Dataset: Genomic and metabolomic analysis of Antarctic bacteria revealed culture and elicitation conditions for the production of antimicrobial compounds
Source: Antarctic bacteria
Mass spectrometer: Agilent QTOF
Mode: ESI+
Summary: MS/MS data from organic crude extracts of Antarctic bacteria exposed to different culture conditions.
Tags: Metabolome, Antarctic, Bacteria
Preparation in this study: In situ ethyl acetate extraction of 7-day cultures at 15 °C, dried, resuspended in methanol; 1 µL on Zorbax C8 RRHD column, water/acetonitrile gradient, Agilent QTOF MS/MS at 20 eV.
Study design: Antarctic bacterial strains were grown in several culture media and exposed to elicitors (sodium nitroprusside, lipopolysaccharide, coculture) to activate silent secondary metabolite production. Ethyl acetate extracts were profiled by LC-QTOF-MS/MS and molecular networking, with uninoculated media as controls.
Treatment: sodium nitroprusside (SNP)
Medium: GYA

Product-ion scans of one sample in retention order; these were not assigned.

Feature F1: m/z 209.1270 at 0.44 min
         m/e     Relative
=========================
     191.099         1000
     163.107          349
      58.054          347
     136.091          293
     198.972          291
     181.962          258
     180.951          188
     134.011          174
     164.984          145
     114.930          143
     124.097          104
     163.066           98
     168.083           97
     206.940           95
     110.930           30

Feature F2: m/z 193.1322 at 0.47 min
         m/e     Relative
=========================
     135.077         1000
     136.086          199
     134.052          191
     125.062          182
     165.949          179
     150.072          159
     136.034          136
     152.070          132
     175.111          128
     164.940          113
     110.048          113
     166.001          112
     166.940          110
     132.067          107
     177.048           76
     132.048           74
     177.121           71

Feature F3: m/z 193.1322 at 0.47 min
         m/e     Relative
=========================
     135.077         1000
      96.055          137
      95.045          135
      67.042          113
     133.063           96
     136.080           94
      80.040           73
     120.052           73
      56.037           71
      54.022           65
     108.063           62
      82.051           60
      81.033           57
     121.060           54
     107.033           52
     103.000           50
      70.053           50
      53.026           46
     177.120           41
     118.050           41
     106.051           30
     109.063           29

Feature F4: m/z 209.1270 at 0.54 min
         m/e     Relative
=========================
     191.102         1000
     163.108          359
     192.105          272
     164.104          198
     136.081          168
      82.051          132
     163.069           99
     192.086           92
      84.063           91
      94.049           83
     194.095           79
     128.015           76
     149.091           74
     141.086           67
     151.115           66
     138.102           63
     138.080           62
     155.013           55
     190.861           53
     169.074           52
     176.087           43
     180.953           41

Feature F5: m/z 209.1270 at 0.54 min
         m/e     Relative
=========================
     191.100         1000
     163.107          679
     192.105          280
     163.069          238
     136.089          224
     164.107          183
     121.051          181
      81.057          165
      98.047          154
     112.073          137
     166.978          137
      71.035          130
     120.044          122
     169.039          121
     152.049          120
      91.041          118
      81.041          116
      86.082          116
     151.081          114
      84.072          111
      83.067          103
     139.071           98

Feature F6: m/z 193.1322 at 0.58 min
         m/e     Relative
=========================
     135.077         1000
      89.045          964
      56.035          864
     124.058          812
     178.102          637
     125.054          637
     151.073          615
     176.108          556
     167.017          485
     112.065          431
      95.071          397
     127.020          317
     183.046          296
      54.968          203
      82.042          174

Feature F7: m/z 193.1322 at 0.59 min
         m/e     Relative
=========================
     135.076         1000
     110.065          231
     147.068          225
     177.118          218
     136.060          170
     136.081          140
      97.991          121
     149.092          116
     150.080          103
      56.039           78
      95.059           72
      84.067           70
     125.053           68
     164.957           63
     179.070           60
     120.053           59
     136.997           53
     163.044           52
     151.972           51
     150.110           51
     149.004           44
     150.096           43

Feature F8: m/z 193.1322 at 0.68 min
         m/e     Relative
=========================
     135.077         1000
      95.047          200
     120.053          161
     136.080          127
     133.061          100
     121.061           93
      56.038           66
      96.055           63
     109.063           59
      94.051           56
     149.094           52
     107.046           49
     159.074           48
     108.062           47
     122.068           45
     160.084           41
     134.071           37
     118.050           33
      80.038           32
      53.027           30
      54.021           27
      55.042           25

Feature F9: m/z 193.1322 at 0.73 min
         m/e     Relative
=========================
     135.076         1000
     120.058          145
     163.104           99
     161.092           76
     136.083           68
     191.099           42
     175.101           37
     176.109           36
     123.080           34

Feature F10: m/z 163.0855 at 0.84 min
         m/e     Relative
=========================
      53.022         1000
      68.031          453
     120.046          371
      80.031          364
     119.037          285
      56.032          121
      92.031          108
      81.035          101
      96.023          100
     108.024           98
      79.018           92
     105.024           91
     133.052           83
     148.048           82
      91.034           81
      54.026           76
      51.006           74
     132.048           68
      93.036           65
      83.041           63
     116.030           57
      77.020           57

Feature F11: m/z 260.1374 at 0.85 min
         m/e     Relative
=========================
     226.075         1000
     227.077          889
     138.032          273
     159.047          201
     132.058          136
     134.040          131
     117.038          123
     212.055          122
     147.065          118
     228.081          113
     170.049          108
     123.071          107
      55.037          105
     177.067          104
     123.053          103
     131.046          101
      82.043           98
     171.065           97
     214.058           97
      80.030           96
     144.057           94
     181.051           93

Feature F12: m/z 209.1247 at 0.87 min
         m/e     Relative
=========================
      82.051         1000
      79.037          815
     105.037          516
     112.000          495
     108.052          465
      95.981          432
      85.022          406
      70.047          359
      69.052          347
     183.070          345
     129.048          341
     194.046          332
     133.058          298
      65.023          268
      82.982          258
      94.050          249
     182.065          222
      78.975          222
      83.932          200
     155.039          188
     117.038          183
     122.039          183

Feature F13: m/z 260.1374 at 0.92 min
         m/e     Relative
=========================
     242.110         1000
     227.085          571
      70.051          526
     136.059          263
     243.109          212
     107.031          210
     226.076          169
      94.048          165
     147.051          135
     197.095          127
     230.113          119
     100.057          106
     155.064           90
     215.097           89
      77.024           87
     131.014           85
     233.108           82
     114.057           75
     146.043           67
     189.085           66
     225.085           64
     140.056           63

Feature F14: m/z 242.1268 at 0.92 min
         m/e     Relative
=========================
     227.086         1000
     172.052          342
     136.073          327
     133.057          297
     226.076          293
     200.092          281
     207.033          269
     160.074          268
     131.061          252
     150.070          249
     202.069          226
     129.027          220
     174.078          213
     185.090          210
     226.091          209
     199.956          207
      81.028          201
     226.007          201
     126.076          195
      91.037          193
     184.094          187
     228.084          186

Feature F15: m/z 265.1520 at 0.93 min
         m/e     Relative
=========================
     247.124         1000
     126.076          609
     189.079          574
     192.072          571
     248.123          509
     152.040          504
     205.108          484
     219.124          460
     193.084          423
     225.077          401
     247.170          391
     248.068          377
     110.047          363
     106.008          351
     203.073          344
     224.071          340
     207.960          323
     195.970          312
     239.105          258
     186.091          244
     111.074          229
      99.086          225

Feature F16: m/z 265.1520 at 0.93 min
         m/e     Relative
=========================
     247.125         1000
     189.084          451
     248.128          427
     193.116          303
     205.114          255
     219.131          249
     122.053          202
     140.088          199
      70.049          195
     249.149          177
     204.059          175
     174.067          172
     220.136          171
     238.929          165
     237.189          161
     118.067          152
      96.064          137
     247.097          124
     134.996          122
     206.119          122
     191.059          119
     188.091          112

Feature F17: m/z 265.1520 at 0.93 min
         m/e     Relative
=========================
     161.089         1000
     189.081          709
     162.095          351
     133.057          349
     104.040          312
      91.038          279
     135.073          263
      95.044          257
     159.072          252
     234.068          250
      56.037          246
     121.056          242
      65.950          240
      69.054          231
     123.062          223
     162.033          208
      85.065          204
      55.003          199
     194.062          189
      84.064          188
     108.026          187
     181.032          178

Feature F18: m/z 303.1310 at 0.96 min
         m/e     Relative
=========================
     285.105         1000
     195.076          707
     286.109          265
     207.076          169
     196.074          129
     128.987           66
     224.078           65
     166.064           59
     287.120           53
      82.981           50
      94.053           43
     206.063           42
     209.077           39
     224.982           38
     268.082           37
     208.080           36
     202.105           36
     237.089           36
     206.024           36
     234.094           35
     242.063           34
     225.080           34

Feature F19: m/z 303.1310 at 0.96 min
         m/e     Relative
=========================
     195.075         1000
     196.076          166
     206.070          150
     207.075           71
     115.038           71
     167.048           70
      61.014           68
     121.051           51
     182.066           42
     142.046           42
     225.084           40
     208.083           40
     247.123           38
      94.979           38
     237.082           38
     209.090           36
     184.071           35
     193.061           35
     166.933           32
     183.068           31
     148.095           31
     175.103           29

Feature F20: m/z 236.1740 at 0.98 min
         m/e     Relative
=========================
     211.071         1000
      86.081          682
      82.051          376
     121.064          376
     196.137          338
     188.089          328
     138.070          319
     165.036          315
     114.072          300
     195.067          295
     155.070          291
     218.084          287
     129.953          287
      65.025          253
     177.124          248
     178.083          224
      95.043          209
     177.082          200
     108.049          190
     192.107          181
     194.151          181
      69.055          159

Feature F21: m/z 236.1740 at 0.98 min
         m/e     Relative
=========================
     194.147         1000
     177.119          813
      86.084          544
     165.085          394
     211.065          337
     207.089          322
      84.066          314
     167.040          293
     179.107          266
     110.045          253
     156.051          231
     168.044          193
     193.051          175
     158.040          168
     191.085          150
     101.053          144
     121.061          140
     203.099          136
     109.070          130
     212.085          121
     135.073          118
     150.074          112

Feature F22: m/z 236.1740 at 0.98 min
         m/e     Relative
=========================
      83.054         1000
     121.059          616
     116.046          510
     169.064          505
     150.067          467
      81.055          412
     135.072          407
      92.035          397
      86.082          392
     122.060          360
     110.043          359
     135.970          324
      97.984          293
     111.078          292
     108.054          291
     117.039          274
     109.063          268
      69.052          257
      80.937          250
     166.101          222
      55.003          217
      95.043          214

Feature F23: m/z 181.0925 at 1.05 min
         m/e     Relative
=========================
     154.050         1000
     125.056          294
     127.038          253
      84.067          138
     122.052          126
      70.054           94
      84.031           93
     155.054           87
     153.083           87
     112.070           70
      82.056           69
      93.057           67
     179.046           57
      78.027           47
      85.032           45
     126.061           44
     136.043           44
      77.028           40
      94.048           39
     152.040           39
     137.003           38
      91.040           36

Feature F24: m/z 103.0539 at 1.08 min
         m/e     Relative
=========================
      51.011         1000
      50.003          180
      77.025          104
      52.016           36
      51.038           17
      74.000           14
      78.028           12
      75.011           11

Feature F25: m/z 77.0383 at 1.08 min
         m/e     Relative
=========================
      51.011         1000
      53.025          419
      52.016          348
      50.002          211
      63.015           58
      75.008           52
      51.685           43
      51.562           25

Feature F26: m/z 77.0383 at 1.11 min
         m/e     Relative
=========================
      51.011         1000
      63.008          152
      52.018          140
      50.002           42
      51.053           23
      51.169           14

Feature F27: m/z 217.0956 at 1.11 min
         m/e     Relative
=========================
     199.069         1000
     175.069          684
      81.018          357
     173.054          185
     200.071          169
     111.988          122
     121.068          118
      83.025          105
      79.044          105
     199.104           99
     200.104           98
     177.005           78
     157.077           78
     160.056           70
     120.065           70
     145.055           64
      75.009           64
     171.072           62
      55.919           60
     144.976           57
     174.086           56
     158.040           54

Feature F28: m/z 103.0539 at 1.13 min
         m/e     Relative
=========================
      77.026         1000
      78.031          126
      51.011           74
      85.010           14
      52.006           12

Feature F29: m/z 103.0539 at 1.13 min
         m/e     Relative
=========================
      77.026         1000
      51.011          678
      79.041          141
      78.028           39
      52.013           38
      60.065           13

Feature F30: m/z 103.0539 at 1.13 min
         m/e     Relative
=========================
      51.012         1000
      50.003          263
      77.026          144
      52.019           43
      74.003           37
      78.029           17
      55.052           10

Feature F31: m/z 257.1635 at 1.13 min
         m/e     Relative
=========================
     137.097         1000
     138.995          853
     121.049          624
     186.055          614
     243.096          554
     212.135          452
     140.049          346
     149.053          222
     231.086          198
     240.144          176
     177.067          167
      84.065          156

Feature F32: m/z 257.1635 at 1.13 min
         m/e     Relative
=========================
     137.093         1000
     121.049          359
     232.150          219
     138.096          129
     140.049          124
     122.052          118
     188.125          111
     105.052          107
      84.064           92
     103.034           91
     135.079           91
      82.052           87
     136.056           81
     199.102           76
     186.085           76
     230.095           64
     196.036           46
     200.063           45
     120.062           44
     215.042           44
     203.104           43
     213.036           40

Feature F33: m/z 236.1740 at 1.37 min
         m/e     Relative
=========================
     177.118         1000
     178.120          338
     121.056          128
      84.061          110
     194.144          100
     122.061           90
     192.086           51
      70.049           46
     135.068           44
     223.094           42
     136.094           40
     137.089           40
     110.061           31
     163.053           30
     122.040           28
     179.123           27
     140.085           20
     223.057           19
     166.100           16
     177.198           15
     207.011           14
     195.155           12

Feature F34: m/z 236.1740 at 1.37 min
         m/e     Relative
=========================
     122.064         1000
     121.057          346
     177.117          294
      80.032          219
     107.040          124
     147.067          122
      81.025          108
     135.069          102
     128.029          101
     184.049           95
      95.041           93
     133.050           86
     124.066           86
      57.053           76
     183.069           72
      94.045           69
      83.044           64
     110.061           63
      82.042           55
     178.120           52
     160.090           38
      53.024           37

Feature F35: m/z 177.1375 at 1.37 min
         m/e     Relative
=========================
     122.062         1000
     121.056          821
     135.068          472
     162.096          225
      80.031          224
     110.076          219
     105.051          208
     136.057          201
     104.026          198
      91.033          184
     149.091          184
      79.035          181
      97.058          168
      70.047          166
     107.013          163
     136.092          159
     120.058          157
     162.032          150
      86.039          150
     136.071          149
     150.074          136
     142.032          120

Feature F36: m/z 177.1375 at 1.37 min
         m/e     Relative
=========================
     122.065         1000
     121.054          961
      80.032          714
      53.023          447
      67.044          415
      94.049          406
      78.016          362
     133.058          318
      93.040          246
      93.050          215
     119.029          211
     106.929          205
      67.023          199
     123.066          195
     119.052          175
     110.042          175
     108.064          175
     127.032          171
     138.052          169
      94.009          160
      96.047          151
      55.040          148

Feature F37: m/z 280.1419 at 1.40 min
         m/e     Relative
=========================
     121.052         1000
     115.070          921
     159.078          792
     162.096          763
     178.071          762
      94.052          733
     252.100          703
     234.091          679
     255.102          664
     110.080          655
     192.076          622
      70.051          612
     162.075          566
     185.053          551
     101.038          530
     253.085          528
     187.067          527
     266.981          478
     183.080          475
     152.056          465
     169.055          464
     246.993          460

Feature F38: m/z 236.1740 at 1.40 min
         m/e     Relative
=========================
     122.069         1000
     207.070          901
      54.023          564
      80.037          386
     121.062          385
     206.063          353
     105.053          308
     123.072          276
     209.076          238
      67.041          221
      95.059          219
     154.043          217
     178.125          178
     135.079          170
     137.102          161
      82.052          156
      77.024          155
     156.058          148
     140.037          145
     146.041          133
     107.044          127
     223.129          127

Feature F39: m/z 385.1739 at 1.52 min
         m/e     Relative
=========================
     213.053         1000
     107.031          936
     281.084          853
     195.043          852
     299.089          849
     276.033          742
     282.093          687
      59.035          671
     220.142          626
     110.087          515
     250.160          507
     170.062          502
     196.045          492
     134.985          460
     174.095          446
     329.047          436
     289.162          434
     117.073          428
     178.141          426
     216.117          380
     255.104          377
     328.135          358

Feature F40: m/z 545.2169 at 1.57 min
         m/e     Relative
=========================
     545.209         1000
     355.115          118
     269.088           75
     300.098           58
     264.143           49
     441.163           42
     400.152           41
     386.132           36
     385.139           34
     164.077           32
     270.080           31
     160.903           29
     354.102           28
     299.090           28
     202.134           27
     196.097           26
     396.123           25
     316.089           25
     343.220           23
     302.161           23
     175.097           22
     243.055           22

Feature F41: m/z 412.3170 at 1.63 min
         m/e     Relative
=========================
     257.130         1000
     204.082          766
     278.140          682
     349.103          669
     121.843          602
     372.148          566
     191.127          561
     277.162          555
     313.156          424
     244.090          386
     385.242          348
     369.213          347
     315.129          238

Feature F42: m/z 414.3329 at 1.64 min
         m/e     Relative
=========================
      98.082         1000
     121.051          708
     181.033          385
     180.082          304
     153.036          255
     133.030          254
     167.058          229
     125.060          229
      79.045          220
     126.110          219
     298.146          213
     196.090          210
     280.135          209
     305.092          208
      95.071          206
      87.018          205
     119.067          204
     138.116          201
     122.054          200
     177.122          193
     216.099          181
     192.121          179

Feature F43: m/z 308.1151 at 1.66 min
         m/e     Relative
=========================
     248.080         1000
     292.117          747
      81.022          386
     200.079          348
     293.112          317
     293.132          304
     182.029          292
     184.026          289
     142.047          285
     129.074          259
     232.201          258
     231.058          247
     267.107          230
     121.047          226
     290.169          221
      87.056          203
     238.162          188
     117.079          187
     194.038          186
     290.110          181
     267.127          161
     136.085          154

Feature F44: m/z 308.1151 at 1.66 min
         m/e     Relative
=========================
     248.081         1000
     121.053          541
     231.053          427
     293.116          319
      85.051          312
     292.116          240
     124.061          205
     249.086          200
     182.035          186
     207.052          185
     105.057          175
     127.060          165
     250.069          163
     244.054          159
     122.081          157
     232.055          138
     279.164          130
      67.041          130
     255.109          124
     200.077          122
     240.117          122
     147.047          119

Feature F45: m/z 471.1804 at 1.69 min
         m/e     Relative
=========================
     281.086         1000
     367.123          645
     299.099          621
     385.136          335
     213.059          290
     195.047          287
     282.095          232
     386.142          118
     368.122           98
     352.194           95
     300.097           94
      57.022           88
     132.095           72
     387.160           57
     353.215           52
     273.148           48
     311.148           45
     275.174           45
     201.074           44
     373.054           39
     369.195           38
     271.100           36

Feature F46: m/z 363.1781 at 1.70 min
         m/e     Relative
=========================
     121.052         1000
      69.025          820
     363.173          780
     320.126          756
     293.115          691
      87.034          544
     281.113          538
     229.106          445
     276.124          367
     255.098          365
     264.085          352
     306.132          300
     282.117          296
     294.117          284
     105.041          281
     289.083          280
     109.067          277
     347.172          275
     321.129          271
     228.102          265
     346.142          259
      84.032          250

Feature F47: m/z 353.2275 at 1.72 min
         m/e     Relative
=========================
     144.048         1000
     308.203          361
     312.174          253
     313.064          224
     313.223          208
     335.128          205
     181.055          166
     235.104          153
     153.087          148
     338.215          132
     126.051          129
     325.117          109
     318.230           92
     265.230           87
     145.049           79
     338.657           71
     108.038           68
     192.125           67
     137.038           66
     295.079           51
      85.017           48
     220.115           40

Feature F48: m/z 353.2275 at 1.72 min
         m/e     Relative
=========================
     144.052         1000
     126.040          543
     220.119          315
      62.048          287
     308.207          254
     309.136          249
     153.019          237
     302.163          186
     335.204          171
     109.089          142
     337.152          138
     176.070          135
     174.052          128
     137.099          126
     113.109          118
     105.056          112
     151.072          109
     310.134          106
     227.072           90
     317.166           86
     218.101           85
     180.083           83

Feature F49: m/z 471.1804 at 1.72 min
         m/e     Relative
=========================
     341.112         1000
     373.164          858
     255.159          824
     288.133          811
     181.120          809
     321.100          801
     111.008          800
     196.085          764
     428.242          708
     361.151          697
     256.167          689
     125.078          651
     160.017          633
     131.093          619
     388.133          579
     355.090          537
      71.034          529
     316.177          471
     306.164          449
     205.122          446
     238.109          412
     455.083          248

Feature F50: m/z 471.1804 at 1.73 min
         m/e     Relative
=========================
     471.174         1000
     187.117          516
     374.040          387
     274.125          370
     118.080          367
     457.271          270
      81.021          246
     309.081          243
     378.096          243
     226.037          236
     282.127          235
     314.096          230
     429.151          224
     150.074          218
     267.160          213
     121.048          209
     414.239          206
     454.265          202
     243.125          199
     453.261          198
     335.161          194
     299.096          190

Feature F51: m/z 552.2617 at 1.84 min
         m/e     Relative
=========================
     535.223         1000
     155.058          707
     552.256          571
     259.100          474
     345.140          461
     431.186          399
     536.228          324
     363.145          317
     277.112          315
     536.251          272
     449.196          256
     191.079          249
     156.061          229
     535.263          204
     517.210          194
      69.022          178
     173.064          160
     433.173          148
     537.232          142
     261.107          135
     260.105          109
     346.143          107

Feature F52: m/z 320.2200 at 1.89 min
         m/e     Relative
=========================
     302.197         1000
     109.053          572
     152.058          444
     126.080          361
     168.093          285
     303.200          253
      84.071          239
     125.084          208
      83.077          144
     195.121          140
     273.169          127
     185.118          122
      96.071          121
      81.060          120
     137.121          119
     305.201          108
      68.984          107
     175.949           92
     127.083           78
     197.155           68
      54.915           67
     134.043           65

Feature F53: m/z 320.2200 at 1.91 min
         m/e     Relative
=========================
     109.054         1000
     302.199          988
     303.200          569
      84.071          494
     273.174          456
     165.079          453
     168.090          433
     166.088          311
     152.062          296
     164.094          259
      97.091          237
     133.077          222
     277.124          207
     167.080          197
      62.053          184
     210.102          154
     279.158          145
     219.041          145
     277.166          142
     108.067          132
     264.898          131
     304.144          128

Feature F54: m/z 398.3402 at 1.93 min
         m/e     Relative
=========================
      98.086         1000
     218.139          934
      81.022          849
     112.978          828
     284.288          731
     229.021          478
     118.050          419
     105.058          306
     261.182          297
     326.945          289
     110.049          252
     245.135          245

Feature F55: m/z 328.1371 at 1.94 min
         m/e     Relative
=========================
     269.088         1000
     217.150          944
     149.030          858
     189.038          851
     177.056          778
     314.175          749
     229.072          722
     311.116          697
     310.114          603
     225.057          548
     160.059          537
     133.002          529
     204.091          524
     110.047          498
     219.160          498
     182.059          464
     176.107          444
     111.065          424
     133.051          422
     203.057          393
     217.092          391
     153.007          388

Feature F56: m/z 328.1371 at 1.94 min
         m/e     Relative
=========================
     121.050         1000
     104.044          679
     123.070          556
     135.080          513
     209.023          428
     240.180          412
      96.066          379
      81.979          363
     223.053          358
      73.036          347
     137.049          304
     128.949          295
     202.086          272
     256.105          264
     133.004          253
     253.110          244
     149.031          242
      55.007          238
     161.026          225
     217.037          203
     109.085          200
     171.061          197

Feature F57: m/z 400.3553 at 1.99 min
         m/e     Relative
=========================
      98.087         1000
     126.115          489
     105.057          237
      96.069          207
      71.021          176
     193.087          171
     145.007          160
     326.232          150
      79.045          142
     213.150          120
      81.019          119
     269.117          113
     161.116          106
     246.140           95
     220.086           93
     191.042           92
     162.123           80
     372.149           74
     207.015           68
     299.225           60
     342.214           59
     386.944           53

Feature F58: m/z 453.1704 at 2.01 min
         m/e     Relative
=========================
     453.166         1000
     367.124          549
     281.091          473
     195.052          262
     368.128          172
     109.015          150
      87.032          124
     364.244          120
     209.112          112
     124.099           90
     231.160           87
     137.119           79
     381.211           75
     359.116           67
     282.093           66
     342.146           61
     263.073           57
     368.154           57
     236.176           56
      93.017           54
     243.202           53
      57.065           53

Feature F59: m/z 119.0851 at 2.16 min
         m/e     Relative
=========================
     119.082         1000
      91.049          622
     104.055          176
     117.064          160
      65.033          106
      92.052           89
      77.031           65

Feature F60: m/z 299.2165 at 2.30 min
         m/e     Relative
=========================
     299.214         1000
     187.013          144
     159.111          103
     283.172           49
     256.214           43
     212.148           42

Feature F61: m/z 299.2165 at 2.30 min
         m/e     Relative
=========================
     299.221         1000
      95.085          420
     221.187          384
     231.113          331
     255.130          279
     245.139          276
     103.049          253
     107.078          242
     229.163          224
     271.120          216
     149.123          205
      71.083          190
     214.081          190
     163.084          171
     270.137          171
     281.228          156
     282.254          138
      69.064          136
      57.067          116
     223.140          113
      84.081          107
      79.051           86

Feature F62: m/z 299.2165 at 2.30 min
         m/e     Relative
=========================
      91.050         1000
     105.062          774
      69.062          561
      77.032          503
     179.075          452
      85.078          409
      57.065          401
      70.071          343
      93.064          288
     143.072          286
      73.047          253
     109.095          253
      81.066          246
     210.078          148
      94.060          128
     231.086           70
     147.115           52

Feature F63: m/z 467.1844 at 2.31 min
         m/e     Relative
=========================
     467.181         1000
     450.287          389
     435.293          337
     356.139          216
     295.218          213
      59.046          212
     127.072          204
     207.097          190
     181.087          164
     443.302          125
     451.291          125
     426.125           99
     453.361           91
     327.279           81
     287.155           67
     328.293           53
     312.230           45
